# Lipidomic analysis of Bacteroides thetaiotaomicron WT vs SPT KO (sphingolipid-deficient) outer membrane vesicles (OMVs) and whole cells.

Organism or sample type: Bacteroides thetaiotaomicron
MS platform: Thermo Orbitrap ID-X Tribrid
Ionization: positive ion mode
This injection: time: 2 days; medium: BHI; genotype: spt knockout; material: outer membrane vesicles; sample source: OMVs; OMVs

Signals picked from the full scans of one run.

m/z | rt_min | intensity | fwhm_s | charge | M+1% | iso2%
745.632 | 10.94 | 9.4e4 | 6 | 1 | 53 | -
1221.346 | 10.94 | 8.5e4 | 2 | 1 | 111 | 67
535.545 | 10.94 | 8.4e4 | 5 | 1 | 40 | -
740.677 | 10.94 | 8.0e4 | 6 | 1 | 54 | -
356.352 | 10.95 | 2.2e5 | 46 | - | - | -
232.928 | 10.96 | 4.7e4 | 20 | - | - | -
583.543 | 11.00 | 2.1e5 | 4 | 1 | 35 | -
578.587 | 11.00 | 1.3e5 | 4 | 1 | 38 | -
561.561 | 11.00 | 1.0e5 | 3 | 1 | 29 | -
795.648 | 11.00 | 8.7e4 | 4 | 1 | 45 | -
331.340 | 11.00 | 1.3e5 | 44 | - | - | -
790.692 | 11.00 | 5.0e4 | 5 | - | - | -
783.648 | 11.02 | 1.5e5 | 5 | 1 | 51 | 19
778.692 | 11.02 | 1.2e5 | 4 | 1 | 59 | 26
766.692 | 11.06 | 1.9e5 | 4 | 1 | 54 | 16
771.648 | 11.06 | 2.6e5 | 4 | 1 | 58 | 15
759.648 | 11.08 | 1.1e5 | 5 | 1 | 69 | -
609.558 | 11.08 | 4.8e4 | 5 | 1 | 49 | -
754.692 | 11.09 | 1.2e5 | 5 | 1 | 45 | -
502.374 | 11.09 | 1.1e5 | 51 | - | - | -
571.543 | 11.10 | 1.5e5 | 4 | 1 | 32 | -
403.233 | 11.10 | 7.3e4 | 26 | - | - | -
549.561 | 11.10 | 6.6e4 | 5 | 1 | 47 | -
458.348 | 11.11 | 1.6e5 | 54 | - | - | -
578.843 | 11.11 | 6.5e4 | 51 | - | - | -
809.663 | 11.15 | 9.9e4 | 5 | 1 | 52 | -
370.295 | 11.15 | 7.6e4 | 34 | - | - | -
425.215 | 11.15 | 1.4e5 | 47 | - | - | -
733.474 | 11.15 | 8.7e4 | 15 | - | - | -
804.708 | 11.15 | 7.9e4 | 5 | 1 | 68 | -
459.351 | 11.15 | 5.6e4 | 29 | - | - | -
592.603 | 11.16 | 5.2e4 | 5 | - | - | -
597.558 | 11.17 | 7.4e4 | 4 | - | - | -
397.295 | 11.17 | 6.0e4 | 34 | - | - | -
847.823 | 11.18 | 1.1e5 | 5 | 1 | 58 | -
723.508 | 11.18 | 6.5e4 | 17 | - | - | -
792.708 | 11.19 | 3.0e5 | 4 | 1 | 47 | 15
558.810 | 11.19 | 1.1e5 | 146 | - | - | -
466.374 | 11.19 | 4.8e4 | 34 | - | - | -
496.839 | 11.19 | 1.3e5 | 119 | - | - | -
546.400 | 11.20 | 5.7e4 | 55 | - | - | -
709.493 | 11.21 | 1.3e5 | 15 | 1 | 61 | -
780.708 | 11.21 | 3.3e5 | 4 | 1 | 53 | 16
327.078 | 11.22 | 4.8e4 | 82 | - | - | -
460.868 | 11.23 | 1.5e5 | 127 | - | - | -
769.532 | 11.23 | 6.2e4 | 15 | - | - | -
773.663 | 11.25 | 2.5e5 | 4 | 1 | 51 | 16
768.708 | 11.25 | 2.2e5 | 4 | 1 | 56 | 15
414.322 | 11.25 | 1.2e5 | 47 | 1 | 26 | -
452.358 | 11.25 | 4.7e4 | 21 | - | - | -
773.485 | 11.25 | 1.3e5 | 16 | 1 | 63 | 30
768.530 | 11.25 | 1.0e5 | 15 | - | - | -
1026.320 | 11.27 | 4.8e4 | 3 | 1 | 94 | -
1294.365 | 11.27 | 8.3e4 | 2 | 1 | 92 | 101
338.342 | 11.28 | 4.9e4 | 2 | - | - | -
1070.328 | 11.29 | 7.1e4 | 2 | 1 | 88 | 68
823.679 | 11.30 | 2.4e5 | 4 | 1 | 55 | 15
818.724 | 11.30 | 2.1e5 | 5 | 1 | 50 | 17
846.293 | 11.30 | 5.6e4 | 2 | - | - | -
847.293 | 11.30 | 5.0e4 | 2 | - | - | -
434.869 | 11.31 | 7.4e4 | 99 | - | - | -
563.576 | 11.31 | 6.1e4 | 4 | - | - | -
585.558 | 11.32 | 9.3e4 | 5 | 1 | 42 | -
276.938 | 11.32 | 7.3e4 | 70 | - | - | -
617.527 | 11.33 | 4.8e4 | 2 | - | - | -
807.727 | 11.34 | 2.1e5 | 4 | 1 | 30 | -
232.928 | 11.34 | 5.7e4 | 11 | - | - | -
392.881 | 11.34 | 1.8e5 | 216 | - | - | -
611.574 | 11.36 | 1.3e5 | 4 | 1 | 53 | -
606.619 | 11.36 | 1.0e5 | 4 | 1 | 50 | -
589.592 | 11.36 | 6.2e4 | 3 | - | - | -
282.204 | 11.38 | 1.8e5 | 282 | 1 | 14 | -
901.747 | 11.38 | 7.1e4 | 4 | - | - | -
528.856 | 11.38 | 6.1e4 | 31 | - | - | -
863.535 | 11.38 | 1.1e5 | 14 | - | - | -
782.724 | 11.39 | 2.8e5 | 5 | 1 | 51 | -
232.928 | 11.40 | 5.1e4 | 3 | - | - | -
409.871 | 11.41 | 4.8e4 | 33 | - | - | -
789.687 | 11.42 | 7.9e4 | 5 | - | - | -
736.773 | 11.42 | 4.8e4 | 18 | - | - | -
324.893 | 11.42 | 2.9e5 | 303 | - | - | -
864.537 | 11.42 | 7.1e4 | 16 | 1 | 57 | -
784.732 | 11.42 | 5.6e4 | 8 | - | - | -
837.694 | 11.43 | 1.8e5 | 5 | 1 | 54 | -
901.726 | 11.43 | 9.7e4 | 3 | 1 | 58 | -
896.770 | 11.43 | 5.6e4 | 2 | 1 | 56 | -
849.695 | 11.43 | 4.8e4 | 5 | - | - | -
832.739 | 11.44 | 1.9e5 | 5 | 1 | 66 | 16
226.952 | 11.45 | 9.2e4 | 58 | - | - | -
694.785 | 11.45 | 8.3e4 | 56 | - | - | -
577.592 | 11.45 | 6.0e4 | 4 | - | - | -
599.574 | 11.47 | 8.6e4 | 5 | - | - | -
875.854 | 11.47 | 5.2e4 | 5 | - | - | -
232.928 | 11.47 | 6.2e4 | 10 | - | - | -
669.787 | 11.47 | 5.1e4 | 62 | - | - | -
270.921 | 11.48 | 2.4e5 | 320 | - | - | -
435.870 | 11.49 | 5.6e4 | 9 | - | - | -
475.297 | 11.49 | 5.2e4 | 69 | - | - | -
256.906 | 11.51 | 2.5e5 | 321 | - | - | -
672.829 | 11.53 | 6.6e4 | 57 | - | - | -
590.426 | 11.54 | 5.1e4 | 25 | - | - | -
564.827 | 11.55 | 8.9e4 | 67 | - | - | -
877.726 | 11.56 | 1.3e5 | 4 | 1 | 63 | -
1246.924 | 11.56 | 5.4e4 | 5 | - | - | -
789.689 | 11.57 | 9.7e4 | 3 | 1 | 60 | -
872.770 | 11.57 | 7.3e4 | 6 | 1 | 69 | -
784.733 | 11.57 | 5.6e4 | 3 | - | - | -
851.710 | 11.58 | 3.2e5 | 5 | 1 | 61 | 18
846.755 | 11.58 | 2.3e5 | 5 | 1 | 68 | 17
1368.382 | 11.58 | 6.1e4 | 2 | 1 | 128 | -
539.829 | 11.60 | 4.9e4 | 50 | - | - | -
232.928 | 11.60 | 6.1e4 | 3 | - | - | -
1236.361 | 11.62 | 4.9e4 | 2 | - | - | -
600.818 | 11.62 | 4.9e4 | 7 | - | - | -
452.395 | 11.62 | 5.8e4 | 35 | - | - | -
296.898 | 11.62 | 4.8e4 | 48 | - | - | -
702.784 | 11.63 | 7.8e4 | 15 | - | - | -
799.745 | 11.63 | 4.7e4 | 5 | - | - | -
626.797 | 11.64 | 1.1e5 | 100 | - | - | -
924.823 | 11.64 | 6.9e4 | 3 | - | - | -
608.634 | 11.64 | 4.8e4 | 4 | - | - | -
903.741 | 11.65 | 2.3e5 | 3 | 1 | 64 | -
898.786 | 11.65 | 1.7e5 | 2 | 1 | 54 | -
1144.346 | 11.65 | 6.1e4 | 2 | 1 | 82 | 108
929.778 | 11.65 | 1.7e5 | 3 | 1 | 58 | 23
613.590 | 11.65 | 7.2e4 | 5 | 1 | 48 | -
652.515 | 11.66 | 5.3e4 | 77 | - | - | -
639.605 | 11.66 | 5.0e4 | 4 | - | - | -
645.558 | 11.67 | 2.5e5 | 3 | 1 | 46 | -
427.282 | 11.67 | 4.8e4 | 51 | - | - | -
478.839 | 11.67 | 4.7e4 | 4 | - | - | -
369.352 | 11.68 | 9.4e4 | 4 | - | - | -
860.770 | 11.69 | 1.1e5 | 5 | - | - | -
683.804 | 11.69 | 4.8e4 | 4 | - | - | -
232.928 | 11.70 | 7.1e4 | 7 | - | - | -
865.726 | 11.71 | 1.5e5 | 5 | 1 | 65 | -
1201.894 | 11.71 | 5.1e4 | 10 | 1 | 81 | -
861.774 | 11.71 | 8.0e4 | 5 | - | - | -
954.700 | 11.71 | 4.7e4 | 16 | - | - | -
640.813 | 11.73 | 6.8e4 | 95 | - | - | -
440.872 | 11.73 | 4.8e4 | 53 | - | - | -
547.828 | 11.73 | 4.7e4 | 4 | - | - | -
884.739 | 11.74 | 5.2e4 | 7 | - | - | -
232.928 | 11.75 | 8.7e4 | 3 | - | - | -
604.842 | 11.76 | 8.1e4 | 63 | - | - | -
742.798 | 11.76 | 5.5e4 | 24 | - | - | -
671.574 | 11.78 | 8.5e4 | 3 | 1 | 60 | -
426.856 | 11.78 | 6.0e4 | 48 | - | - | -
879.742 | 11.78 | 3.3e5 | 7 | 1 | 61 | 26
874.786 | 11.78 | 2.4e5 | 7 | 1 | 60 | 19
764.754 | 11.78 | 5.3e4 | 3 | - | - | -
926.727 | 11.78 | 5.2e4 | 20 | - | - | -
268.926 | 11.78 | 5.1e4 | 20 | - | - | -
750.738 | 11.80 | 5.9e4 | 51 | - | - | -
566.823 | 11.81 | 4.9e4 | 5 | - | - | -
627.605 | 11.82 | 4.8e4 | 4 | - | - | -
620.780 | 11.82 | 8.3e4 | 66 | - | - | -
232.928 | 11.82 | 7.5e4 | 5 | - | - | -
708.801 | 11.82 | 6.1e4 | 21 | - | - | -
606.824 | 11.82 | 5.0e4 | 5 | - | - | -
220.945 | 11.82 | 4.7e4 | 35 | - | - | -
665.797 | 11.83 | 5.1e4 | 21 | - | - | -
546.400 | 11.83 | 4.7e4 | 12 | - | - | -
634.796 | 11.84 | 6.7e4 | 23 | - | - | -
906.584 | 11.85 | 8.4e4 | 14 | - | - | -
200.938 | 11.86 | 4.9e4 | 31 | - | - | -
900.802 | 11.87 | 2.2e5 | 3 | 1 | 76 | 30
232.928 | 11.88 | 8.3e4 | 5 | - | - | -
662.788 | 11.88 | 5.1e4 | 3 | - | - | -
862.786 | 11.88 | 1.8e5 | 5 | 1 | 71 | 19
1350.372 | 11.88 | 1.4e5 | 10 | - | - | -
867.741 | 11.89 | 2.3e5 | 6 | 1 | 59 | 21
905.582 | 11.89 | 1.2e5 | 17 | - | - | -
514.899 | 11.89 | 4.8e4 | 41 | - | - | -
1352.372 | 11.89 | 1.8e5 | 11 | 1 | 80 | 57
1443.402 | 11.89 | 5.1e4 | 2 | 1 | 115 | -
468.867 | 11.90 | 2.9e5 | 240 | - | - | -
490.822 | 11.90 | 1.1e5 | 159 | - | - | -
770.772 | 11.91 | 6.9e4 | 38 | - | - | -
1355.369 | 11.91 | 6.0e4 | 11 | - | - | -
1351.373 | 11.92 | 1.7e5 | 10 | - | - | -
957.810 | 11.94 | 1.2e5 | 4 | 1 | 69 | -
587.549 | 11.95 | 6.1e4 | 10 | - | - | -
947.593 | 11.95 | 5.8e4 | 27 | 1 | 65 | -
553.824 | 11.95 | 5.3e4 | 9 | - | - | -
788.772 | 11.96 | 9.3e4 | 18 | - | - | -
1232.937 | 11.96 | 5.1e4 | 17 | 1 | 81 | -
413.866 | 11.97 | 4.9e4 | 10 | - | - | -
888.801 | 11.97 | 4.7e4 | 7 | - | - | -
647.574 | 11.97 | 6.7e4 | 3 | 1 | 44 | -
757.758 | 11.97 | 5.0e4 | 10 | - | - | -
558.868 | 11.97 | 5.0e4 | 37 | - | - | -
522.839 | 11.98 | 2.1e5 | 182 | - | - | -
683.782 | 11.98 | 5.7e4 | 9 | - | - | -
838.786 | 11.99 | 2.0e5 | 4 | 1 | 54 | -
843.741 | 11.99 | 1.9e5 | 5 | 1 | 67 | -
893.757 | 11.99 | 8.4e4 | 5 | 1 | 49 | -
709.803 | 11.99 | 4.8e4 | 7 | - | - | -
1215.910 | 12.00 | 8.6e4 | 7 | 1 | 74 | -
665.796 | 12.00 | 5.2e4 | 10 | - | - | -
898.733 | 12.00 | 4.8e4 | 2 | - | - | -
547.828 | 12.00 | 4.7e4 | 10 | - | - | -
481.854 | 12.01 | 5.6e4 | 47 | - | - | -
680.828 | 12.01 | 5.5e4 | 28 | - | - | -
615.816 | 12.01 | 4.7e4 | 14 | - | - | -
659.804 | 12.01 | 4.7e4 | 3 | - | - | -
756.755 | 12.02 | 9.9e4 | 66 | - | - | -
954.700 | 12.02 | 5.5e4 | 6 | - | - | -
232.928 | 12.04 | 8.8e4 | 8 | - | - | -
424.363 | 12.04 | 6.4e4 | 56 | - | - | -
870.725 | 12.04 | 5.8e4 | 24 | - | - | -
505.840 | 12.04 | 5.0e4 | 21 | - | - | -
631.803 | 12.04 | 6.5e4 | 21 | - | - | -
570.458 | 12.04 | 5.5e4 | 33 | - | - | -
668.635 | 12.04 | 5.0e4 | 3 | - | - | -
673.589 | 12.06 | 1.6e5 | 4 | 1 | 57 | -
369.352 | 12.06 | 7.8e4 | 4 | - | - | -
488.899 | 12.06 | 5.5e4 | 12 | - | - | -
554.855 | 12.06 | 5.2e4 | 44 | - | - | -
869.757 | 12.08 | 1.6e5 | 6 | 1 | 68 | 23
579.823 | 12.08 | 5.8e4 | 24 | - | - | -
923.744 | 12.08 | 5.5e4 | 5 | - | - | -
864.802 | 12.09 | 1.2e5 | 6 | 1 | 64 | -
232.928 | 12.10 | 8.1e4 | 4 | - | - | -
576.815 | 12.10 | 6.5e4 | 12 | - | - | -
680.481 | 12.10 | 5.5e4 | 44 | - | - | -
875.668 | 12.11 | 2.8e5 | 3 | 1 | 63 | 21
870.713 | 12.11 | 1.7e5 | 3 | 1 | 54 | 26
675.788 | 12.11 | 5.2e4 | 3 | - | - | -
696.782 | 12.11 | 5.0e4 | 4 | - | - | -
428.911 | 12.11 | 5.1e4 | 59 | - | - | -
776.791 | 12.11 | 4.6e4 | 3 | - | - | -
684.813 | 12.12 | 6.0e4 | 26 | - | - | -
771.774 | 12.12 | 5.0e4 | 16 | - | - | -
695.786 | 12.13 | 4.9e4 | 14 | - | - | -
232.928 | 12.13 | 1.1e5 | 2 | - | - | -
683.782 | 12.14 | 6.2e4 | 7 | - | - | -
954.700 | 12.14 | 5.5e4 | 10 | - | - | -
547.828 | 12.14 | 5.1e4 | 13 | - | - | -
604.817 | 12.14 | 4.7e4 | 12 | - | - | -
762.774 | 12.15 | 6.4e4 | 16 | - | - | -
254.910 | 12.15 | 4.7e4 | 53 | - | - | -
857.757 | 12.15 | 2.6e5 | 3 | 1 | 48 | 18
852.802 | 12.15 | 2.0e5 | 3 | 1 | 58 | -
699.791 | 12.15 | 5.3e4 | 18 | - | - | -
232.928 | 12.17 | 1.0e5 | 2 | - | - | -
496.421 | 12.18 | 6.6e4 | 26 | - | - | -
890.817 | 12.18 | 5.4e4 | 7 | - | - | -
802.787 | 12.18 | 5.1e4 | 9 | - | - | -
611.812 | 12.18 | 4.8e4 | 8 | - | - | -
730.776 | 12.19 | 6.1e4 | 14 | - | - | -
557.840 | 12.19 | 4.9e4 | 4 | - | - | -
895.773 | 12.19 | 8.6e4 | 7 | 1 | 57 | -
731.758 | 12.20 | 5.2e4 | 18 | - | - | -
638.810 | 12.20 | 5.1e4 | 9 | - | - | -
688.768 | 12.21 | 9.7e4 | 70 | - | - | -
601.799 | 12.22 | 4.8e4 | 46 | - | - | -
946.709 | 12.22 | 5.2e4 | 6 | - | - | -
628.818 | 12.22 | 4.7e4 | 12 | - | - | -
414.895 | 12.23 | 1.9e5 | 162 | - | - | -
456.864 | 12.23 | 1.1e5 | 227 | - | - | -
560.831 | 12.23 | 6.3e4 | 55 | - | - | -
696.782 | 12.23 | 4.9e4 | 5 | - | - | -
761.762 | 12.24 | 6.2e4 | 5 | - | - | -
878.817 | 12.24 | 1.2e5 | 6 | - | - | -
613.817 | 12.24 | 5.1e4 | 4 | - | - | -
583.823 | 12.24 | 4.7e4 | 6 | - | - | -
883.773 | 12.26 | 1.5e5 | 4 | 1 | 74 | 23
1230.929 | 12.26 | 6.9e4 | 11 | - | - | -
918.729 | 12.26 | 5.9e4 | 7 | - | - | -
1247.955 | 12.26 | 5.1e4 | 15 | - | - | -
726.802 | 12.26 | 4.9e4 | 3 | - | - | -
762.774 | 12.26 | 4.8e4 | 2 | - | - | -
830.766 | 12.26 | 4.6e4 | 21 | - | - | -
879.821 | 12.26 | 7.0e4 | 5 | - | - | -
232.928 | 12.28 | 9.1e4 | 6 | - | - | -
1229.926 | 12.28 | 8.7e4 | 14 | - | - | -
708.750 | 12.28 | 5.4e4 | 12 | - | - | -
615.815 | 12.28 | 5.2e4 | 13 | - | - | -
1246.952 | 12.29 | 6.6e4 | 18 | - | - | -
663.770 | 12.30 | 5.6e4 | 24 | - | - | -
665.796 | 12.30 | 5.7e4 | 12 | - | - | -
533.812 | 12.30 | 5.4e4 | 51 | - | - | -
722.766 | 12.30 | 4.9e4 | 27 | - | - | -
690.789 | 12.30 | 4.7e4 | 39 | - | - | -
232.928 | 12.32 | 8.9e4 | 2 | - | - | -
824.742 | 12.32 | 6.3e4 | 18 | 1 | 57 | -
699.791 | 12.32 | 5.5e4 | 7 | - | - | -
512.416 | 12.32 | 5.2e4 | 5 | - | - | -
475.297 | 12.32 | 4.7e4 | 7 | - | - | -
482.882 | 12.32 | 1.4e5 | 174 | - | - | -
871.773 | 12.32 | 6.4e4 | 5 | 1 | 64 | -
866.818 | 12.32 | 5.1e4 | 6 | - | - | -
518.843 | 12.33 | 5.4e4 | 12 | - | - | -
601.799 | 12.33 | 5.6e4 | 16 | - | - | -
539.828 | 12.33 | 4.8e4 | 35 | - | - | -
909.788 | 12.34 | 1.6e5 | 4 | 1 | 71 | -
904.833 | 12.34 | 1.1e5 | 4 | 1 | 71 | -
795.755 | 12.35 | 5.0e4 | 12 | - | - | -
232.928 | 12.36 | 9.6e4 | 3 | - | - | -
668.804 | 12.36 | 4.8e4 | 5 | - | - | -
305.912 | 12.36 | 4.7e4 | 56 | - | - | -
600.817 | 12.37 | 6.6e4 | 32 | - | - | -
689.769 | 12.37 | 5.6e4 | 12 | - | - | -
649.788 | 12.37 | 5.5e4 | 10 | - | - | -
926.727 | 12.38 | 6.2e4 | 13 | - | - | -
876.741 | 12.39 | 5.5e4 | 20 | - | - | -
327.078 | 12.39 | 5.1e4 | 11 | - | - | -
232.928 | 12.39 | 9.5e4 | 2 | - | - | -
762.776 | 12.39 | 5.9e4 | 7 | - | - | -
652.515 | 12.39 | 5.2e4 | 9 | - | - | -
669.787 | 12.40 | 5.4e4 | 16 | - | - | -
771.775 | 12.41 | 5.3e4 | 7 | - | - | -
935.804 | 12.42 | 5.3e4 | 3 | - | - | -
613.817 | 12.42 | 4.8e4 | 11 | - | - | -
470.840 | 12.43 | 5.9e4 | 4 | - | - | -
757.757 | 12.43 | 5.7e4 | 4 | - | - | -
628.818 | 12.43 | 5.2e4 | 9 | - | - | -
232.928 | 12.43 | 9.4e4 | 2 | - | - | -
665.796 | 12.43 | 5.6e4 | 9 | - | - | -
727.767 | 12.44 | 5.4e4 | 9 | - | - | -
733.784 | 12.44 | 4.7e4 | 3 | - | - | -
683.782 | 12.45 | 5.5e4 | 7 | - | - | -
232.928 | 12.46 | 1.1e5 | 7 | - | - | -
708.803 | 12.46 | 4.9e4 | 36 | - | - | -
637.306 | 12.47 | 1.2e5 | 211 | - | - | -
662.788 | 12.47 | 6.0e4 | 13 | - | - | -
730.776 | 12.48 | 6.9e4 | 9 | - | - | -
428.911 | 12.48 | 5.4e4 | 59 | - | - | -
938.712 | 12.50 | 5.4e4 | 10 | - | - | -
880.833 | 12.50 | 1.2e5 | 4 | 1 | 66 | -
885.788 | 12.51 | 1.5e5 | 4 | 1 | 53 | 24
897.788 | 12.51 | 5.9e4 | 9 | - | - | -
537.535 | 12.51 | 5.0e4 | 15 | - | - | -
579.823 | 12.52 | 6.5e4 | 10 | - | - | -
689.769 | 12.52 | 5.5e4 | 11 | - | - | -
745.775 | 12.53 | 5.1e4 | 6 | - | - | -
698.829 | 12.55 | 4.9e4 | 7 | - | - | -
604.817 | 12.56 | 6.3e4 | 5 | - | - | -
311.098 | 12.56 | 5.5e4 | 75 | - | - | -
761.761 | 12.56 | 4.8e4 | 11 | - | - | -
838.759 | 12.57 | 5.6e4 | 6 | - | - | -
695.786 | 12.57 | 5.1e4 | 22 | - | - | -
652.515 | 12.57 | 4.7e4 | 18 | - | - | -
665.796 | 12.58 | 6.6e4 | 2 | - | - | -
702.784 | 12.58 | 5.1e4 | 5 | - | - | -
587.818 | 12.58 | 5.0e4 | 5 | - | - | -
1057.916 | 12.60 | 4.8e4 | 4 | 1 | 66 | -
400.938 | 12.61 | 5.6e4 | 63 | - | - | -
615.815 | 12.61 | 5.0e4 | 7 | - | - | -
1133.314 | 12.61 | 1.4e5 | 3 | 1 | 51 | -
232.928 | 12.61 | 1.1e5 | 6 | - | - | -
1111.924 | 12.61 | 6.8e4 | 4 | 1 | 73 | -
529.462 | 12.61 | 6.1e4 | 4 | - | - | -
906.848 | 12.61 | 5.4e4 | 11 | 1 | 65 | -
743.775 | 12.62 | 6.5e4 | 2 | - | - | -
1260.967 | 12.62 | 6.1e4 | 15 | 1 | 98 | -
762.779 | 12.62 | 5.0e4 | 3 | - | - | -
675.787 | 12.62 | 4.7e4 | 9 | - | - | -
617.816 | 12.63 | 4.9e4 | 9 | - | - | -
918.729 | 12.63 | 5.3e4 | 4 | - | - | -
547.828 | 12.64 | 4.6e4 | 10 | - | - | -
1243.942 | 12.65 | 7.4e4 | 17 | 1 | 94 | -
699.791 | 12.65 | 6.1e4 | 12 | - | - | -
771.775 | 12.67 | 5.1e4 | 7 | - | - | -
911.804 | 12.68 | 7.0e4 | 11 | - | - | -
348.869 | 12.68 | 5.0e4 | 42 | - | - | -
532.830 | 12.68 | 5.9e4 | 15 | - | - | -
709.803 | 12.68 | 5.7e4 | 28 | - | - | -
512.416 | 12.68 | 4.8e4 | 18 | - | - | -
601.799 | 12.69 | 5.3e4 | 7 | - | - | -
703.787 | 12.70 | 6.9e4 | 11 | - | - | -
912.808 | 12.70 | 5.4e4 | 9 | - | - | -
628.818 | 12.70 | 4.9e4 | 8 | - | - | -
674.811 | 12.72 | 6.8e4 | 22 | - | - | -
938.712 | 12.72 | 6.0e4 | 7 | - | - | -
899.804 | 12.72 | 4.9e4 | 6 | - | - | -
699.791 | 12.72 | 6.1e4 | 2 | - | - | -
587.819 | 12.72 | 4.8e4 | 4 | - | - | -
886.713 | 12.72 | 4.8e4 | 2 | - | - | -
536.854 | 12.73 | 1.7e5 | 183 | - | - | -
946.709 | 12.73 | 5.8e4 | 26 | - | - | -
937.820 | 12.73 | 5.1e4 | 13 | - | - | -
830.767 | 12.73 | 5.1e4 | 27 | - | - | -
345.879 | 12.73 | 5.1e4 | 9 | - | - | -
799.747 | 12.73 | 5.1e4 | 12 | - | - | -
427.282 | 12.74 | 4.8e4 | 10 | - | - | -
980.699 | 12.75 | 4.9e4 | 14 | - | - | -
416.856 | 12.75 | 5.1e4 | 26 | - | - | -
232.928 | 12.76 | 1.0e5 | 8 | - | - | -
770.773 | 12.76 | 8.0e4 | 50 | - | - | -
439.383 | 12.76 | 4.9e4 | 5 | - | - | -
944.733 | 12.78 | 1.6e5 | 4 | - | - | -
237.164 | 12.78 | 5.7e4 | 50 | - | - | -
509.885 | 12.78 | 5.0e4 | 4 | - | - | -
943.730 | 12.79 | 1.7e5 | 4 | - | - | -
938.775 | 12.79 | 8.8e4 | 3 | 1 | 84 | -
640.814 | 12.79 | 5.7e4 | 9 | - | - | -
920.710 | 12.79 | 5.3e4 | 2 | - | - | -
381.898 | 12.79 | 7.2e4 | 65 | - | - | -
